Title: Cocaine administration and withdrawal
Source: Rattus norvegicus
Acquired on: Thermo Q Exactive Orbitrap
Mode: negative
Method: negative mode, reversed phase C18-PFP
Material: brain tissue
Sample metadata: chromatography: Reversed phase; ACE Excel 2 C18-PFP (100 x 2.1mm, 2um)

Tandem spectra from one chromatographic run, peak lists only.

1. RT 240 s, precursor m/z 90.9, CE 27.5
ProductMz,rel. int.
58.9,0.05
71.0,0.07
89.0,0.05
91.0,1.00

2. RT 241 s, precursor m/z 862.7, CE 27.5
ProductMz,rel. int.
429.7,0.04
457.3,0.03
472.3,0.07
472.9,0.03
478.9,0.04
487.4,0.27
496.3,0.08
766.2,0.33
770.3,0.08
775.8,0.04
776.6,0.10
787.7,0.06
788.4,0.26
789.3,0.04
803.7,0.07
808.2,0.05
809.0,0.05
812.5,0.26
815.8,0.05
817.8,0.43
818.5,1.00
819.2,0.12
830.3,0.04
836.0,0.20
837.0,0.03
837.7,0.04
839.1,0.38
839.9,0.10
841.1,0.13
844.8,0.51
845.8,0.17
846.8,0.10
847.6,0.05
850.5,0.23
851.2,0.13
852.4,0.04

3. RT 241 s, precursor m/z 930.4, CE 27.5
ProductMz,rel. int.
399.9,0.02
472.2,0.06
487.2,0.07
488.0,0.03
496.2,0.03
496.9,0.04
779.3,0.02
837.9,0.05
838.6,0.04
843.3,0.09
875.9,0.02
876.7,0.06
880.1,0.10
880.8,0.04
884.6,0.02
886.3,1.00
889.7,0.26
890.5,0.14
891.9,0.03
903.9,0.02
907.9,0.03
908.6,0.04
912.2,0.17
912.9,0.18
914.4,0.10
915.2,0.02
918.4,0.14

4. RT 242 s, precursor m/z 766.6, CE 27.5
ProductMz,rel. int.
654.7,0.04
687.3,0.09
691.6,0.04
693.3,0.04
697.3,0.10
698.1,0.03
702.0,0.04
707.3,0.12
711.8,0.08
712.7,0.03
716.3,0.03
719.3,0.03
721.9,0.05
722.5,0.04
723.5,0.06
725.8,0.51
729.6,0.07
730.4,0.05
732.2,0.05
735.8,0.60
736.9,0.07
740.2,0.11
741.7,0.48
742.5,0.20
744.8,0.09
745.9,0.92
746.6,0.23
747.4,0.13
748.4,0.02
750.3,0.58
751.5,1.00
752.5,0.18
753.7,0.11
754.9,0.06
756.4,0.98
757.2,0.10

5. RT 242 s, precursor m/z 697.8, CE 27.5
ProductMz,rel. int.
472.6,0.02
487.3,0.07
632.4,0.04
659.8,0.05
660.5,0.03
664.5,1.00
665.3,0.13
679.4,0.03
681.1,0.05
683.9,0.08
684.7,0.04

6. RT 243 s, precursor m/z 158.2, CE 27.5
ProductMz,rel. int.
157.4,0.11
158.1,1.00

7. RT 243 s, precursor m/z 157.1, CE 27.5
ProductMz,rel. int.
156.1,0.07
157.1,1.00

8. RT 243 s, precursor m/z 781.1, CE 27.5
ProductMz,rel. int.
349.3,0.07
415.7,0.02
421.7,0.04
431.6,0.03
553.5,0.02
575.7,0.02
626.3,0.05
626.9,0.03
639.9,0.03
648.0,0.19
648.8,0.04
653.8,0.04
654.7,0.06
662.8,1.00
663.4,0.54
664.0,0.19
664.9,0.03
689.9,0.04
721.2,0.03
721.9,0.05
747.8,0.02
756.2,0.10
757.1,0.03
758.4,0.03
763.3,0.03
764.2,0.06
765.0,0.06
766.5,0.06
767.6,0.05
769.0,0.11
770.3,0.08
771.3,0.03

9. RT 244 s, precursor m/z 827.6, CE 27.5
ProductMz,rel. int.
467.9,0.04
473.8,0.07
477.6,0.02
483.8,0.08
493.7,0.06
503.9,0.13
597.1,0.03
612.3,0.02
626.4,0.03
633.2,0.02
738.2,0.03
740.9,0.17
741.7,0.11
742.5,0.04
747.2,0.14
748.0,0.06
749.0,0.03
755.8,0.97
756.6,1.00
757.5,0.12
761.4,0.02
767.3,0.05
768.1,0.02
769.9,0.02
770.5,0.03
779.2,0.20
779.9,0.06
780.7,0.02
806.0,0.03
808.4,0.02
811.0,0.08
815.4,0.20
816.2,0.09

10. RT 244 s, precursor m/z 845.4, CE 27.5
ProductMz,rel. int.
387.2,0.02
400.4,0.02
680.7,0.03
773.6,0.06
775.3,0.08
777.9,0.18
778.6,0.16
779.7,0.04
781.1,0.12
782.0,0.09
783.4,0.03
784.5,0.04
785.5,0.18
786.4,0.09
790.4,0.15
808.9,0.02
809.6,0.12
813.2,0.04
813.9,0.07
817.5,0.04
818.5,0.06
820.5,0.10
821.2,0.11
822.5,0.08
823.6,0.03
825.5,0.47
826.5,0.12
827.5,0.07
828.7,0.45
829.6,0.77
830.5,0.71
831.5,0.14
832.7,0.24
833.4,1.00
834.2,0.06
836.2,0.04

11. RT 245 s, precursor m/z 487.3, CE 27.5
ProductMz,rel. int.
167.0,0.11
173.2,0.05
188.9,0.10
250.0,0.05
265.5,0.06
267.2,0.06
284.9,0.07
307.0,0.04
314.3,0.04
323.0,0.20
324.2,0.37
355.1,0.07
356.1,0.04
357.3,0.14
381.0,0.07
383.3,0.07
389.4,0.08
398.6,0.03
400.3,0.13
401.2,0.04
411.7,0.06
413.2,0.06
419.0,0.03
423.1,0.03
427.2,0.04
438.0,0.17
442.1,0.31
443.2,0.23
445.2,0.04
454.3,0.03
455.2,0.15
456.8,0.04
462.5,0.08
468.3,0.11
469.3,1.00
470.3,0.08

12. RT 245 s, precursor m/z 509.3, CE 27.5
ProductMz,rel. int.
389.3,0.32
390.3,0.08
473.2,0.08
474.3,0.04
491.2,1.00
492.4,0.22

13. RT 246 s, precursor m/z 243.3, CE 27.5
ProductMz,rel. int.
78.9,1.00
181.2,0.03
225.1,0.06
226.9,0.03

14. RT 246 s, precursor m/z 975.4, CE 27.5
ProductMz,rel. int.
487.2,1.00
567.3,0.34

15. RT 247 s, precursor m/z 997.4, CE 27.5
ProductMz,rel. int.
509.3,0.27
571.4,0.02
589.3,1.00

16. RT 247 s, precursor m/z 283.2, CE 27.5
ProductMz,rel. int.
221.2,1.00
222.1,0.10
265.2,0.67
266.2,0.08

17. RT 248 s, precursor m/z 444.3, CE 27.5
ProductMz,rel. int.
128.0,0.04
146.0,0.06
181.1,0.10
194.1,0.03
225.0,0.19
226.1,0.02
271.3,0.02
314.2,0.25
315.2,0.12
316.3,0.02
382.2,0.08
399.1,0.05
400.2,1.00
401.3,0.26
425.1,0.05
426.2,0.33
427.3,0.08

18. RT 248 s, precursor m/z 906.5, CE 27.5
ProductMz,rel. int.
509.3,0.03
589.2,0.03
768.3,0.08
782.6,0.05
799.7,0.04
803.5,0.08
807.0,0.10
811.1,0.06
817.1,0.06
821.0,0.04
823.3,0.05
826.4,0.06
842.2,0.10
843.0,0.04
846.3,0.16
852.0,0.20
852.8,0.11
856.0,0.07
862.0,0.10
869.1,0.06
874.6,0.05
875.7,0.04
878.4,0.03
879.1,0.03
880.5,0.48
881.5,0.13
884.6,0.52
885.8,0.18
886.9,0.38
888.3,0.08
889.1,0.06
890.4,1.00
891.1,0.65
894.5,0.09
896.4,0.29
897.4,0.03

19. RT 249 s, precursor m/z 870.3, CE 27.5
ProductMz,rel. int.
760.7,0.03
762.8,0.03
781.3,0.04
782.0,0.04
795.7,0.06
798.7,0.03
799.7,0.05
802.9,0.43
805.8,0.03
807.3,0.20
809.8,0.10
810.6,0.31
813.4,0.05
814.6,0.19
821.1,0.08
824.7,0.07
825.6,0.08
827.7,0.03
829.1,0.15
830.1,0.05
832.3,0.07
836.5,0.35
837.4,0.10
846.3,0.03
849.6,0.06
850.5,0.31
851.4,0.13
852.1,0.04
853.6,0.61
854.6,0.32
855.4,0.31
856.7,0.12
857.3,0.04
858.0,1.00
859.0,0.08
860.2,0.03

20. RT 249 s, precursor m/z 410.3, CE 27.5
ProductMz,rel. int.
128.0,0.17
281.2,0.88
282.3,0.11
366.3,0.12
367.4,0.04
392.3,1.00
393.3,0.20

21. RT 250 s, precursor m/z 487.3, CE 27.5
ProductMz,rel. int.
216.1,0.02
222.0,0.03
227.2,0.18
262.1,0.04
265.4,0.03
273.3,0.02
281.2,0.06
321.2,0.06
325.1,0.03
339.3,0.03
348.2,0.04
349.3,0.04
355.3,0.02
361.0,0.02
370.2,0.05
372.2,0.02
381.1,0.03
389.0,0.03
398.2,0.06
400.0,0.02
411.3,0.06
414.9,0.06
417.2,0.02
423.9,0.03
426.2,0.04
442.0,0.15
443.2,0.11
444.3,1.00
451.2,0.03
463.0,0.03
468.2,0.18
469.3,0.27
470.2,0.24
472.4,0.06

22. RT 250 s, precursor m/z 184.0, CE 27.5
ProductMz,rel. int.
57.1,0.06
73.0,0.06
86.8,0.03
89.0,0.47
96.9,0.03
101.0,0.16
109.2,0.09
110.2,0.03
111.1,0.02
112.9,0.02
122.8,0.09
123.9,0.03
125.2,0.07
138.9,1.00
140.1,0.11
141.1,0.13
153.0,0.05
155.0,0.07
156.3,0.07
165.1,0.96
166.0,0.15
168.0,0.04

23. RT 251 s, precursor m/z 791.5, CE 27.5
ProductMz,rel. int.
766.8,1.00
770.8,0.08
776.4,0.32
777.1,0.29

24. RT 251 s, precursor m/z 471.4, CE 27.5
ProductMz,rel. int.
334.4,0.02
339.2,0.16
352.3,0.47
353.4,0.12
356.3,0.25
357.4,0.10
378.5,0.03
381.2,0.04
382.4,0.03
396.3,1.00
397.3,0.14
409.3,0.53
410.4,0.12
414.4,0.09
426.2,0.04
427.4,0.56
428.4,0.12
435.2,0.03
452.3,0.02
453.3,0.36
454.3,0.13

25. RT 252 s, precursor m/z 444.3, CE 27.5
ProductMz,rel. int.
128.0,0.32
146.0,0.24
219.2,0.03
225.9,0.03
271.1,0.13
272.0,0.03
275.2,0.03
304.2,0.06
306.4,0.03
307.3,0.03
314.4,0.19
315.3,0.38
316.4,0.09
323.0,0.05
337.2,0.03
339.2,0.08
354.3,0.04
357.3,0.09
361.4,0.02
382.4,0.10
383.1,0.08
384.4,0.04
385.3,0.05
398.1,0.04
399.3,0.06
400.2,0.50
401.3,0.18
411.3,0.02
412.2,0.03
413.5,0.03
414.4,0.23
415.3,0.10
418.0,0.02
425.3,0.05
426.2,1.00
427.3,0.40

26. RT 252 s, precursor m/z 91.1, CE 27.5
ProductMz,rel. int.
59.0,0.05
71.0,0.07
89.0,0.04
90.9,1.00

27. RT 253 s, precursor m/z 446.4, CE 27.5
ProductMz,rel. int.
128.0,0.23
128.8,0.02
146.1,0.08
255.2,0.03
262.1,0.02
273.2,0.24
274.2,0.04
316.2,0.02
317.2,0.12
379.1,0.02
384.3,0.03
385.1,0.03
401.2,0.04
402.3,0.45
403.4,0.13
407.0,0.03
427.5,0.12
428.3,1.00
429.2,0.24
435.9,0.03

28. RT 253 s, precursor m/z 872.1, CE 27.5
ProductMz,rel. int.
733.4,0.05
744.0,0.14
754.3,0.04
772.1,0.29
773.0,0.09
776.2,0.10
778.3,0.04
781.9,0.29
782.6,0.15
788.1,0.28
789.0,0.06
792.1,0.07
798.2,0.17
798.9,0.04
807.8,0.04
809.0,0.05
811.5,0.05
817.5,0.22
827.4,0.04
828.4,0.10
829.1,0.08
836.3,0.08
839.5,0.06
845.8,0.41
849.7,0.13
850.3,0.13
851.8,0.98
852.9,0.19
854.0,0.05
854.9,0.05
855.7,1.00
856.4,0.42
857.3,0.09
859.8,0.04
861.6,0.97
862.3,0.28

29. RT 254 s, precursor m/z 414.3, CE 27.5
ProductMz,rel. int.
277.4,0.10
321.2,0.14
322.3,0.03
334.4,0.07
338.1,0.02
339.3,0.73
340.4,0.16
352.3,0.60
353.4,0.16
355.2,0.03
357.4,0.11
370.4,0.45
371.4,0.10
378.3,0.03
395.2,0.03
396.3,1.00
397.3,0.28

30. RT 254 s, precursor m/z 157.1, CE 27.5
ProductMz,rel. int.
97.1,0.01
113.0,0.06
115.1,0.01
128.0,0.01
129.0,0.02
139.0,0.02
157.1,1.00

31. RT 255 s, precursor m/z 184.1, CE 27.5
ProductMz,rel. int.
57.0,0.07
68.9,0.05
86.2,0.03
89.0,0.80
91.9,0.02
93.0,0.05
101.0,0.04
102.2,0.02
107.0,0.05
109.2,0.03
111.0,0.03
113.0,0.05
125.0,0.06
135.0,0.04
136.9,0.08
139.0,1.00
140.1,0.10
141.1,0.13
151.0,0.03
152.0,0.08
153.0,0.06
154.9,0.02
155.7,0.03
165.1,0.45
166.2,0.10
167.0,0.08

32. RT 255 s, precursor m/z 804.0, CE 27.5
ProductMz,rel. int.
429.3,0.03
595.5,0.02
687.4,0.05
689.9,0.04
724.4,0.08
725.4,0.09
734.9,0.15
735.7,0.09
739.5,0.06
744.9,0.05
745.6,0.04
749.8,0.04
757.3,0.03
758.5,0.02
759.5,0.05
760.1,0.06
763.5,0.73
764.5,0.04
767.6,0.23
769.5,0.07
772.0,0.02
773.5,0.48
774.2,0.12
777.4,0.07
778.1,0.08
779.1,0.39
779.8,0.85
783.3,0.35
784.1,0.48
784.9,0.06
786.2,0.02
788.0,0.21
789.4,1.00
790.3,0.12
792.2,0.03
794.1,0.32

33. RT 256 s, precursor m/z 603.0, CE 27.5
ProductMz,rel. int.
591.9,1.00

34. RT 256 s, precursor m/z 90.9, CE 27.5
ProductMz,rel. int.
58.9,0.04
70.9,0.05
89.0,0.02
90.9,1.00

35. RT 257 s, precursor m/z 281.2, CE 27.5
ProductMz,rel. int.
263.1,1.00

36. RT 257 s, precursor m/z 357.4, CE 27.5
ProductMz,rel. int.
277.2,0.15
278.3,0.02
295.1,0.03
312.3,0.03
313.1,0.04
320.6,0.02
321.3,0.20
322.3,0.05
339.2,1.00
340.2,0.17

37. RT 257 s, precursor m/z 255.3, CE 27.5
ProductMz,rel. int.
97.0,0.08
101.3,0.04
110.8,0.07
120.9,0.03
125.1,0.06
126.1,0.03
149.1,0.09
149.9,0.16
151.0,0.06
158.1,0.06
166.0,0.05
167.3,0.02
169.0,0.08
170.2,0.04
174.6,0.04
183.2,0.10
184.8,0.19
192.1,0.26
193.1,0.08
194.2,0.09
195.1,0.05
197.0,0.04
199.3,0.06
210.0,1.00
211.0,0.74
212.0,0.06
213.3,0.03
218.2,0.03
225.8,0.11
235.1,0.08
236.0,0.07
237.0,0.86
238.3,0.42
238.9,0.02
239.9,0.03
255.2,0.56

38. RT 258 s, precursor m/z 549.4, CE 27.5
ProductMz,rel. int.
233.3,0.02
415.2,0.02
463.4,1.00
464.5,0.24
487.4,0.65
488.5,0.21
531.5,0.55
532.4,0.14

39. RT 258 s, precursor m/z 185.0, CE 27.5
ProductMz,rel. int.
73.1,0.02
89.0,0.13
99.1,0.02
114.8,0.03
122.9,0.02
139.0,0.18
140.1,0.07
141.0,0.27
153.1,0.02
156.8,0.03
167.1,1.00
185.0,0.17

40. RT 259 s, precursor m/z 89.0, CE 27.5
ProductMz,rel. int.
87.9,0.02
88.9,1.00
